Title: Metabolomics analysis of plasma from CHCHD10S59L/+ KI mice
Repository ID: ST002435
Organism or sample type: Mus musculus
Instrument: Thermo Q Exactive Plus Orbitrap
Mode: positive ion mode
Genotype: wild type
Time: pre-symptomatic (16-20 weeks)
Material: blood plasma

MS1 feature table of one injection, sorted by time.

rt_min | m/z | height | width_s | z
3.49 | 204.139 | 6.0e5 | 7 | -
3.51 | 245.111 | 3.2e5 | 6 | -
3.54 | 432.282 | 7.7e5 | 7 | 1
3.54 | 228.098 | 5.0e5 | 6 | -
3.54 | 242.095 | 5.3e5 | 8 | -
3.54 | 416.238 | 4.6e5 | 10 | -
3.55 | 455.190 | 9.2e5 | 5 | 1
3.57 | 432.269 | 1.1e6 | 8 | -
3.57 | 391.170 | 9.2e5 | 9 | 1
3.57 | 432.360 | 2.8e5 | 11 | -
3.59 | 431.165 | 2.8e5 | 13 | -
3.59 | 351.138 | 1.9e6 | 8 | 1
3.60 | 433.273 | 3.2e5 | 8 | -
3.62 | 105.071 | 2.0e6 | 7 | -
3.62 | 123.100 | 3.9e5 | 63 | -
3.63 | 95.086 | 2.8e5 | 24 | -
3.64 | 140.107 | 1.3e6 | 7 | -
3.64 | 260.173 | 4.1e5 | 7 | -
3.64 | 309.128 | 4.0e5 | 10 | -
3.65 | 282.155 | 7.0e5 | 6 | 1
3.65 | 183.113 | 3.2e5 | 7 | -
3.65 | 405.149 | 5.2e5 | 7 | 1
3.67 | 83.061 | 1.6e6 | 23 | -
3.67 | 293.144 | 6.0e5 | 8 | 1
3.68 | 611.284 | 3.6e5 | 12 | -
3.69 | 104.071 | 3.3e5 | 209 | -
3.70 | 446.376 | 7.4e5 | 10 | -
3.71 | 419.165 | 4.2e5 | 11 | -
3.71 | 253.192 | 1.4e6 | 7 | 1
3.71 | 138.092 | 1.2e6 | 7 | 1
3.72 | 144.983 | 6.2e5 | 23 | -
3.73 | 417.196 | 3.8e5 | 7 | -
3.73 | 389.154 | 7.9e5 | 7 | 1
3.74 | 504.835 | 4.2e5 | 33 | -
3.75 | 126.067 | 2.0e6 | 7 | -
3.75 | 83.061 | 1.2e6 | 4 | -
3.76 | 308.132 | 7.8e5 | 6 | 1
3.77 | 334.250 | 7.0e5 | 7 | 1
3.77 | 88.113 | 9.5e5 | 7 | -
3.78 | 254.105 | 4.6e5 | 5 | -
3.79 | 300.166 | 2.6e5 | 4 | -
3.80 | 83.061 | 1.0e6 | 2 | -
3.81 | 403.170 | 3.7e5 | 10 | 1
3.81 | 388.228 | 2.9e5 | 7 | 1
3.82 | 252.116 | 6.7e5 | 7 | 1
3.85 | 61.041 | 1.1e6 | 23 | -
3.85 | 289.048 | 4.7e5 | 6 | -
3.85 | 201.984 | 3.9e5 | 10 | -
3.85 | 433.181 | 3.0e5 | 14 | -
3.85 | 136.049 | 2.7e5 | 6 | -
3.86 | 160.108 | 4.2e5 | 6 | -
3.86 | 420.262 | 3.6e5 | 6 | -
3.86 | 115.064 | 2.0e6 | 6 | 1
3.86 | 83.061 | 1.3e6 | 5 | -
3.86 | 377.154 | 1.1e6 | 17 | -
3.86 | 353.256 | 5.1e5 | 10 | -
3.86 | 435.196 | 3.0e5 | 17 | -
3.86 | 291.046 | 2.8e5 | 5 | -
3.88 | 430.254 | 5.2e5 | 8 | -
3.88 | 86.072 | 3.5e5 | 6 | -
3.88 | 460.264 | 2.9e5 | 9 | -
3.88 | 278.133 | 1.2e6 | 8 | -
3.88 | 420.248 | 4.8e5 | 8 | -
3.88 | 177.103 | 3.4e5 | 9 | -
3.89 | 114.100 | 2.9e5 | 4 | -
3.89 | 431.248 | 7.6e5 | 7 | -
3.90 | 401.154 | 4.3e5 | 11 | 1
3.90 | 407.201 | 4.3e5 | 11 | -
3.90 | 161.079 | 2.9e5 | 8 | -
3.91 | 405.149 | 1.2e6 | 7 | 1
3.91 | 114.080 | 3.5e5 | 3 | -
3.93 | 114.055 | 3.0e5 | 2 | -
3.94 | 291.117 | 3.3e5 | 6 | -
3.94 | 177.047 | 2.8e5 | 7 | -
3.94 | 205.042 | 2.7e5 | 7 | -
3.95 | 155.155 | 8.6e5 | 6 | -
3.96 | 217.119 | 3.4e5 | 5 | -
3.97 | 162.128 | 2.6e5 | 9 | -
3.98 | 125.016 | 3.4e5 | 10 | -
3.98 | 170.118 | 2.9e5 | 11 | -
3.99 | 96.045 | 4.4e5 | 5 | -
3.99 | 462.243 | 1.2e6 | 9 | 1
3.99 | 235.091 | 4.3e5 | 7 | -
3.99 | 360.147 | 3.1e5 | 9 | -
3.99 | 281.107 | 2.8e5 | 6 | -
4.00 | 114.092 | 6.1e5 | 24 | -
4.00 | 217.080 | 5.8e5 | 7 | -
4.01 | 86.061 | 5.8e5 | 7 | -
4.02 | 448.256 | 7.2e5 | 5 | -
4.06 | 335.143 | 7.4e5 | 7 | 1
4.06 | 83.061 | 1.4e6 | 17 | -
4.06 | 387.125 | 3.8e5 | 7 | 1
4.07 | 311.197 | 1.8e6 | 6 | 1
4.07 | 448.265 | 7.9e5 | 6 | -
4.07 | 476.308 | 7.1e5 | 7 | -
4.07 | 306.128 | 4.4e5 | 7 | 1
4.07 | 293.142 | 3.0e5 | 6 | -
4.07 | 432.269 | 2.8e5 | 7 | 1
4.08 | 289.147 | 3.8e5 | 6 | -
4.09 | 449.268 | 3.3e5 | 9 | -
4.10 | 184.064 | 6.6e5 | 5 | -
4.10 | 348.265 | 4.2e5 | 7 | -
4.10 | 403.170 | 3.7e5 | 11 | -
4.10 | 276.171 | 2.6e5 | 6 | -
4.11 | 100.113 | 2.8e5 | 9 | -
4.12 | 478.258 | 3.0e5 | 9 | -
4.12 | 74.061 | 6.6e5 | 5 | -
4.15 | 477.254 | 1.1e6 | 9 | -
4.15 | 405.242 | 3.3e5 | 13 | 1
4.16 | 402.213 | 1.3e6 | 5 | 1
4.17 | 362.281 | 4.3e5 | 8 | -
4.17 | 404.238 | 1.5e6 | 13 | -
4.19 | 448.256 | 1.9e6 | 8 | -
4.19 | 223.628 | 4.0e5 | 7 | 2
4.20 | 74.061 | 6.3e5 | 4 | -
4.20 | 403.233 | 2.9e5 | 9 | -
4.21 | 359.143 | 2.1e6 | 7 | 1
4.21 | 401.237 | 5.8e5 | 8 | -
4.21 | 61.041 | 1.0e6 | 2 | -
4.22 | 141.959 | 7.4e5 | 12 | -
4.22 | 486.824 | 3.7e5 | 123 | -
4.22 | 226.144 | 3.5e5 | 42 | -
4.23 | 86.061 | 9.7e5 | 12 | 1
4.24 | 219.098 | 3.4e5 | 5 | -
4.24 | 345.291 | 1.2e6 | 14 | 1
4.25 | 74.061 | 6.4e5 | 3 | -
4.26 | 61.041 | 8.9e5 | 27 | -
4.27 | 172.061 | 6.0e5 | 6 | 1
4.27 | 130.050 | 9.2e5 | 6 | 1
4.27 | 211.069 | 3.8e5 | 5 | -
4.27 | 84.045 | 2.8e5 | 6 | -
4.27 | 114.067 | 6.6e5 | 18 | -
4.27 | 418.158 | 4.1e5 | 9 | -
4.28 | 351.138 | 3.5e5 | 8 | -
4.31 | 463.227 | 3.7e5 | 10 | -
4.32 | 264.197 | 2.7e5 | 7 | -
4.33 | 431.249 | 4.7e5 | 7 | -
4.34 | 195.057 | 3.0e5 | 7 | -
4.35 | 263.212 | 5.1e5 | 7 | 1
4.36 | 141.959 | 6.7e5 | 7 | -
4.36 | 114.092 | 5.8e5 | 9 | -
4.36 | 377.154 | 5.0e5 | 13 | 1
4.36 | 418.254 | 5.8e5 | 8 | 1
4.37 | 248.223 | 9.5e5 | 6 | 1
4.40 | 316.188 | 9.1e5 | 5 | -
4.40 | 180.102 | 3.4e5 | 7 | -
4.40 | 448.391 | 4.9e5 | 11 | -
4.41 | 375.221 | 1.3e6 | 7 | -
4.42 | 335.143 | 3.4e5 | 7 | 1
4.43 | 141.959 | 7.2e5 | 39 | 1
4.44 | 421.181 | 3.5e5 | 11 | -
4.44 | 377.218 | 4.0e5 | 7 | -
4.44 | 376.224 | 3.0e5 | 7 | -
4.47 | 300.291 | 8.6e5 | 8 | -
4.47 | 323.234 | 2.8e5 | 13 | -
4.48 | 362.227 | 1.5e6 | 7 | 1
4.48 | 321.218 | 1.0e6 | 5 | 1
4.48 | 221.111 | 1.7e6 | 9 | 1
4.50 | 434.261 | 5.8e5 | 7 | 1
4.51 | 114.092 | 5.7e5 | 18 | 1
4.52 | 112.076 | 5.7e5 | 7 | -
4.52 | 328.243 | 2.8e5 | 7 | 1
4.54 | 390.313 | 3.2e5 | 8 | 1
4.56 | 387.221 | 4.1e5 | 7 | 1
4.58 | 348.266 | 8.8e5 | 9 | -
4.60 | 464.259 | 3.7e5 | 7 | -
4.60 | 70.066 | 5.4e5 | 78 | -
4.61 | 390.222 | 3.6e5 | 9 | -
4.63 | 333.128 | 3.2e5 | 8 | -
4.64 | 379.216 | 1.7e6 | 6 | 1
4.64 | 83.061 | 1.5e6 | 113 | -
4.64 | 86.061 | 6.2e5 | 7 | -
4.64 | 72.082 | 5.8e5 | 65 | -
4.64 | 243.171 | 3.5e5 | 10 | -
4.65 | 454.390 | 2.7e5 | 6 | 1
4.66 | 520.334 | 4.7e5 | 7 | -
4.67 | 167.049 | 1.5e6 | 7 | 1
4.68 | 751.098 | 4.8e5 | 6 | -
4.68 | 220.968 | 5.8e5 | 13 | -
4.69 | 127.026 | 2.1e6 | 6 | -
4.69 | 626.083 | 9.7e5 | 7 | 1
4.69 | 303.949 | 6.0e5 | 10 | -
4.69 | 448.343 | 4.5e5 | 5 | 1
4.69 | 61.041 | 7.9e5 | 2 | -
4.69 | 127.022 | 6.9e5 | 7 | -
4.69 | 376.052 | 6.8e5 | 6 | -
4.69 | 60.057 | 2.0e6 | 6 | -
4.69 | 501.067 | 1.2e6 | 7 | 1
4.71 | 142.087 | 6.5e5 | 3 | 1
4.71 | 127.019 | 3.4e5 | 7 | -
4.73 | 61.041 | 8.5e5 | 70 | -
4.73 | 112.076 | 5.5e5 | 8 | -
4.73 | 303.072 | 4.9e5 | 8 | 1
4.73 | 127.039 | 3.4e5 | 9 | -
4.73 | 168.044 | 3.5e5 | 6 | -
4.74 | 114.067 | 6.6e5 | 17 | -
4.74 | 272.259 | 1.5e6 | 7 | 1
4.75 | 98.072 | 6.6e5 | 5 | -
4.75 | 342.141 | 4.4e5 | 2 | -
4.75 | 429.972 | 3.3e5 | 11 | -
